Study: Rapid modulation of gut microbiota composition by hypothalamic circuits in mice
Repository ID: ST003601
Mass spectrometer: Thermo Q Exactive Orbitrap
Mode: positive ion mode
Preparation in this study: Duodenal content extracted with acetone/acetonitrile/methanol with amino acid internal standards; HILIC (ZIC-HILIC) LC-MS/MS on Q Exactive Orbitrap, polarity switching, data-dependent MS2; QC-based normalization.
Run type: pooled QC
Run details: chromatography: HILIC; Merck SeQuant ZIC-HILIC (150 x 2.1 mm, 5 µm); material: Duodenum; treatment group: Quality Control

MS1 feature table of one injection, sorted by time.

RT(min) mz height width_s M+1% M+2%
7.69 500.3034 2.5e5 16 - -
7.69 288.1912 2.4e5 16 - -
7.69 486.3280 1.5e5 26 - -
7.69 517.3305 1.5e5 10 - -
7.69 388.2535 1.3e5 49 - -
7.69 300.2011 1.2e5 59 - -
7.69 169.0970 1.1e5 62 - -
7.69 122.0600 1.1e5 52 - -
7.69 604.3156 1.1e5 23 - -
7.69 344.2274 1.1e5 59 - -
7.69 157.0972 1.0e5 52 - -
7.69 128.0705 9.4e4 52 - -
7.69 69.0448 9.4e4 33 - -
7.69 170.1175 8.4e4 62 - -
7.69 212.1491 8.3e4 59 - -
7.69 195.0877 8.1e4 78 - -
7.69 117.0658 7.8e4 55 - -
7.74 102.0662 1.6e6 36 - -
7.74 204.1230 8.1e5 16 - -
7.74 101.0597 7.2e5 13 - -
7.74 679.3825 6.6e5 13 - -
7.74 508.3397 6.2e5 13 - -
7.74 768.5529 5.1e5 13 - -
7.74 348.1946 4.2e5 13 - -
7.74 64.0160 3.4e5 49 - -
7.74 445.2472 2.4e5 13 - -
7.74 156.1383 2.4e5 42 - -
7.74 122.0270 2.0e5 62 - -
7.74 185.1284 1.8e5 36 - -
7.74 96.0444 1.8e5 23 - -
7.74 230.1862 1.5e5 16 - -
7.74 168.0653 1.4e5 39 - -
7.74 359.2285 1.3e5 19 - -
7.74 134.0811 1.3e5 55 - -
7.74 226.1183 1.0e5 65 - -
7.74 112.0757 9.9e4 52 - -
7.74 124.0523 9.8e4 23 - -
7.74 151.0964 9.6e4 52 - -
7.74 110.0545 9.3e4 59 - -
7.74 110.5217 9.0e4 29 - -
